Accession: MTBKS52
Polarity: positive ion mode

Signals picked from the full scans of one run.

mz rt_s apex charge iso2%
127.043 104 2.2e1 - -
182.080 105 5.4e1 - -
148.068 105 1.9e1 - -
121.067 107 4.5e1 - -
141.958 107 4.2e1 - -
348.070 108 5.9e1 - -
152.059 109 2.8e1 - -
364.060 109 2.3e1 - -
348.543 109 2.5e1 - -
104.109 109 2.0e1 - -
269.152 109 1.4e1 - -
316.167 109 1.3e1 - -
337.094 110 2.6e1 - -
190.073 110 2.2e1 - -
145.045 110 1.8e1 - -
106.052 110 1.3e1 - -
169.015 110 2.2e1 - -
558.118 110 2.2e1 - -
270.054 110 1.6e1 - -
187.110 110 1.4e1 - -
145.016 111 2.6e1 - -
283.134 112 1.6e1 - -
227.136 112 1.2e1 - -
275.015 113 6.0e1 - -
524.193 113 6.0e1 - -
213.122 113 4.0e1 - -
241.159 113 6.1e1 - -
667.072 113 5.2e1 - -
298.562 113 5.1e1 2 -
290.980 113 4.3e1 - -
409.084 113 4.1e1 - -
535.187 113 3.0e1 - -
148.055 113 2.8e1 - -
610.190 113 2.4e1 - -
269.561 113 1.6e1 - -
666.068 114 7.1e1 - -
219.134 114 7.0e1 - -
290.136 114 3.0e1 - -
275.565 114 2.8e1 - -
814.248 114 5.4e1 - -
213.984 114 2.7e1 - -
260.164 115 7.1e1 - -
189.956 115 3.5e1 - -
279.095 115 3.8e1 - -
170.045 116 7.0e1 - -
189.123 116 6.4e1 - -
143.117 116 2.1e1 - -
205.035 116 6.9e1 - -
169.013 116 4.2e1 - -
159.030 116 3.2e1 - -
145.013 117 3.2e1 - -
636.069 117 2.9e1 - -
252.076 118 4.6e1 - -
137.067 119 6.5e1 - -
588.107 119 5.0e1 - -
643.177 119 2.3e1 - -
318.165 120 1.4e1 - -
229.151 120 4.6e1 - -
375.210 121 2.7e1 - -
128.950 121 2.5e1 - -
130.965 121 2.2e1 - -
304.149 121 1.6e1 - -
702.120 121 2.5e1 - -
130.970 121 2.3e1 - -
322.082 121 2.2e1 2 -
258.149 122 5.0e1 - -
780.300 122 5.5e1 - -
116.072 122 5.1e1 - -
308.095 122 1.8e1 - -
385.256 123 5.8e1 - -
288.202 123 5.4e1 - -
277.030 123 1.7e1 - -
778.295 123 1.6e1 - -
101.028 124 1.3e1 - -
137.049 124 3.1e1 - -
136.071 125 3.1e1 - -
186.080 125 3.0e1 - -
239.103 125 4.9e1 - -
241.156 125 3.7e1 - -
182.084 126 1.3e1 - -
130.048 126 1.3e1 - -
171.030 127 3.0e1 - -
550.117 128 5.9e1 - -
318.165 128 2.2e1 - -
422.114 130 5.7e1 - -
357.253 130 1.3e1 - -
464.073 130 4.3e1 - -
123.047 130 2.8e1 - -
158.001 130 1.4e1 - -
186.956 131 1.9e1 - -
130.049 131 1.3e1 - -
128.953 132 3.5e1 - -
148.062 132 1.9e1 - -
120.084 132 1.6e1 - -
311.121 132 1.2e1 - -
575.139 132 1.8e1 - -
111.026 132 1.3e1 - -
158.964 133 5.6e1 - -
158.005 133 2.1e1 - -
113.965 134 4.4e1 - -
150.060 134 3.8e1 - -
299.080 134 3.5e1 - -
462.104 134 2.0e1 - -
186.960 134 1.8e1 - -
220.033 134 1.5e1 - -
269.118 135 5.4e1 - -
291.085 135 3.7e1 - -
355.146 135 1.7e1 - -
306.044 136 4.5e1 - -
141.960 136 4.5e1 - -
335.128 136 6.9e1 - -
160.077 136 6.2e1 - -
206.103 136 3.2e1 - -
151.098 136 2.5e1 - -
139.033 136 1.3e1 - -
114.969 136 1.3e1 - -
323.063 137 2.8e1 - -
330.118 137 1.4e1 - -
209.044 138 4.3e1 - -
375.194 138 2.1e1 - -
166.085 138 4.1e1 - -
304.151 138 1.4e1 - -
128.952 139 3.6e1 - -
303.144 139 3.2e1 - -
140.051 139 2.5e1 - -
130.048 139 1.4e1 - -
203.050 139 1.4e1 - -
331.199 140 2.9e1 - -
325.099 140 1.5e1 - -
345.223 141 1.6e1 - -
145.927 141 1.3e1 - -
158.965 141 7.1e1 - -
120.077 141 2.0e1 - -
554.462 141 1.8e1 - -
334.167 141 1.5e1 - -
130.968 142 4.3e1 - -
139.036 142 3.0e1 - -
307.074 142 1.3e1 - -
215.138 142 5.9e1 - -
314.184 143 5.5e1 - -
162.021 143 1.9e1 - -
179.048 143 4.3e1 - -
128.951 144 3.7e1 - -
116.071 144 1.4e1 - -
120.084 144 2.9e1 - -
128.954 145 3.9e1 - -
321.095 146 7.2e1 - -
121.087 146 2.2e1 - -
169.050 147 6.8e1 - -
187.062 147 6.2e1 - -
186.955 147 2.3e1 - -
454.186 148 6.4e1 - -
554.971 148 1.4e1 - -
111.019 148 1.6e1 - -
141.959 149 3.8e1 - -
275.104 149 1.4e1 - -
443.161 149 6.2e1 - -
391.090 150 1.9e1 - -
116.070 150 3.8e1 - -
332.180 150 2.7e1 - -
286.176 151 6.0e1 - -
247.966 151 5.3e1 - -
219.964 151 5.7e1 - -
189.960 151 3.7e1 - -
376.176 152 3.4e1 - -
180.090 152 2.3e1 - -
345.209 152 1.6e1 - -
161.966 152 1.4e1 - -
644.204 153 1.7e1 - -
103.054 153 7.1e1 - -
534.219 153 6.3e1 - -
714.230 153 2.6e1 - -
452.168 154 4.6e1 - -
367.156 155 2.2e1 - -
171.030 155 1.6e1 - -
395.136 156 4.9e1 - -
141.959 156 3.7e1 - -
434.159 156 6.9e1 - -
745.357 157 4.7e1 - -
746.372 157 1.7e1 - -
338.099 157 4.9e1 - -
504.235 157 2.5e1 - -
332.185 158 4.8e1 - -
206.047 158 4.6e1 - -
359.227 158 3.0e1 - -
246.149 158 1.3e1 - -
295.125 158 6.4e1 - -
128.951 158 3.2e1 - -
252.076 159 6.2e1 - -
404.156 159 6.4e1 - -
155.033 159 6.0e1 - -
249.125 159 4.5e1 - -
137.024 159 3.0e1 - -
382.171 160 5.8e1 - -
132.103 160 2.7e1 - -
261.048 160 6.0e1 - -
391.220 161 4.2e1 - -
202.111 163 5.6e1 - -
242.103 163 5.4e1 - -
158.005 163 2.2e1 - -
304.187 163 4.4e1 - -
132.100 164 2.2e1 - -
505.202 164 2.6e1 - -
186.961 164 2.0e1 - -
201.123 165 4.8e1 - -
130.969 165 4.2e1 - -
286.178 165 2.7e1 - -
111.016 165 1.8e1 - -
177.059 165 2.5e1 - -
251.071 166 7.1e1 - -
171.026 166 2.5e1 - -
102.017 166 1.3e1 - -
158.081 167 2.8e1 - -
330.999 167 6.8e1 - -
243.137 167 6.5e1 - -
274.180 167 5.0e1 - -
242.151 167 4.5e1 - -
141.962 167 4.5e1 - -
331.200 167 1.9e1 - -
477.191 167 1.5e1 - -
254.090 168 3.2e1 - -
516.232 168 2.9e1 - -
128.951 169 3.9e1 - -
166.090 170 1.6e1 - -
275.014 171 4.2e1 - -
415.207 171 1.7e1 - -
275.018 172 4.1e1 - -
221.052 172 1.9e1 - -
103.042 172 1.4e1 - -
132.103 172 5.7e1 - -
111.979 172 1.6e1 - -
143.117 173 3.2e1 - -
401.204 173 2.1e1 - -
379.137 174 1.9e1 - -
363.165 175 5.6e1 - -
186.959 175 2.3e1 - -
213.162 175 3.4e1 - -
179.125 175 1.4e1 - -
247.129 176 6.1e1 - -
342.212 176 4.9e1 - -
135.102 176 4.7e1 - -
328.198 176 2.7e1 - -
261.148 177 4.3e1 - -
168.060 177 3.8e1 - -
158.002 177 2.0e1 - -
300.191 178 3.1e1 - -
116.070 178 2.3e1 - -
141.958 178 3.7e1 - -
358.195 179 2.4e1 - -
189.112 179 1.5e1 - -
230.150 179 1.4e1 - -
113.965 180 5.0e1 - -
757.172 182 4.7e1 - -
115.078 183 4.3e1 - -
333.096 183 3.2e1 - -
314.212 183 1.6e1 - -
503.131 184 3.4e1 - -
151.990 184 1.7e1 - -
141.962 185 3.9e1 - -
197.999 185 2.7e1 - -
110.017 185 1.4e1 - -
434.168 186 3.4e1 - -
116.073 186 3.3e1 - -
295.163 187 2.6e1 - -
111.018 187 1.6e1 - -
757.175 187 4.3e1 - -
318.171 187 2.7e1 - -
326.206 187 1.9e1 - -
396.192 188 1.4e1 - -
545.310 188 1.5e1 - -
128.953 189 3.7e1 - -
702.151 190 2.0e1 - -
916.238 190 1.5e1 - -
130.968 191 4.3e1 - -
158.004 192 2.6e1 - -
186.957 192 2.2e1 - -
223.110 192 4.9e1 - -
159.090 192 4.6e1 - -
130.065 192 2.4e1 - -
886.223 192 2.3e1 - -
159.094 193 6.1e1 - -
230.158 193 2.0e1 - -
530.097 194 2.3e1 2 -
460.249 194 1.3e1 - -
420.145 194 7.0e1 - -
406.137 194 5.8e1 - -
376.168 195 4.2e1 - -
743.199 195 4.2e1 - -
177.059 195 2.1e1 - -
166.089 196 3.4e1 - -
363.128 196 2.9e1 - -
167.076 196 1.8e1 - -
111.979 196 1.3e1 - -
114.970 197 1.6e1 - -
332.190 197 4.5e1 - -
128.951 198 3.4e1 - -
390.188 198 2.5e1 - -
375.227 198 2.6e1 - -
113.966 199 5.5e1 - -
158.005 199 2.8e1 - -
169.054 200 2.4e1 - -
139.032 200 1.6e1 - -
727.189 201 6.0e1 - -
132.104 201 1.6e1 - -
568.116 202 3.1e1 - -
157.999 202 1.9e1 - -
581.150 203 3.8e1 - -
145.086 203 2.0e1 - -
190.049 203 6.4e1 - -
524.735 204 4.1e1 - -
116.072 204 1.6e1 - -
341.138 206 3.5e1 - -
111.020 206 3.5e1 - -
130.969 207 4.3e1 - -
444.200 207 3.7e1 - -
465.137 207 2.9e1 - -
128.954 207 3.7e1 - -
727.170 207 3.1e1 - -
102.014 207 1.5e1 - -
129.093 208 1.7e1 - -
739.168 208 1.7e1 - -
316.222 209 6.5e1 - -
789.247 209 2.1e1 - -
446.263 209 1.5e1 - -
262.113 210 4.5e1 - -
833.665 210 2.5e1 - -
476.942 210 2.0e1 - -
667.529 211 5.2e1 - -
666.928 211 5.1e1 - -
501.149 211 1.5e1 - -
667.124 211 6.8e1 - -
555.935 211 5.7e1 2 -
613.163 211 3.2e1 - -
158.004 211 2.8e1 - -
670.732 211 2.8e1 - -
558.941 211 2.8e1 - -
670.515 211 2.3e1 - -
558.765 212 3.2e1 - -
758.203 212 2.0e1 - -
199.175 212 1.3e1 - -
111.984 212 1.3e1 - -
670.122 212 1.6e1 - -
530.261 213 3.6e1 - -
300.190 213 2.0e1 - -
233.983 213 4.1e1 - -
595.798 213 2.4e1 - -
649.292 214 4.0e1 - -
116.072 214 1.7e1 - -
545.169 214 1.6e1 - -
457.110 215 5.3e1 - -
727.176 215 5.8e1 - -
667.129 216 2.5e1 - -
147.045 216 2.3e1 - -
681.079 217 3.2e1 - -
609.108 217 4.4e1 - -
680.065 217 4.1e1 - -
603.126 217 4.1e1 - -
427.159 217 3.8e1 - -
611.128 217 2.6e1 - -
607.111 217 1.6e1 - -
597.152 218 5.3e1 - -
130.157 218 3.1e1 - -
545.123 218 1.8e1 - -
667.531 218 1.7e1 - -
693.085 218 4.7e1 - -
625.140 218 1.4e1 - -
382.237 219 2.1e1 - -
130.971 219 3.3e1 - -
111.023 219 2.7e1 - -
565.150 220 3.1e1 - -
667.126 221 1.6e1 - -
555.928 221 1.4e1 - -
393.166 221 1.7e1 - -
359.229 222 2.7e1 - -
366.290 222 2.5e1 - -
479.075 222 2.4e1 - -
263.143 222 4.9e1 - -
111.017 222 2.4e1 - -
611.154 222 1.9e1 - -
130.966 223 4.9e1 - -
158.005 223 2.4e1 - -
948.438 223 3.6e1 3 -
328.219 223 1.7e1 - -
948.958 224 2.6e1 - -
813.228 224 2.1e1 - -
741.184 224 2.3e1 - -
461.246 224 1.7e1 - -
141.957 225 3.2e1 - -
709.151 225 2.9e1 - -
111.021 226 2.7e1 - -
245.189 226 6.1e1 - -
410.185 227 3.8e1 - -
876.201 227 3.1e1 - -
745.191 227 1.7e1 - -
452.171 227 5.6e1 - -
102.015 227 1.5e1 - -
451.127 228 3.7e1 - -
724.065 228 1.9e1 - -
360.212 228 3.0e1 - -
603.126 229 6.5e1 - -
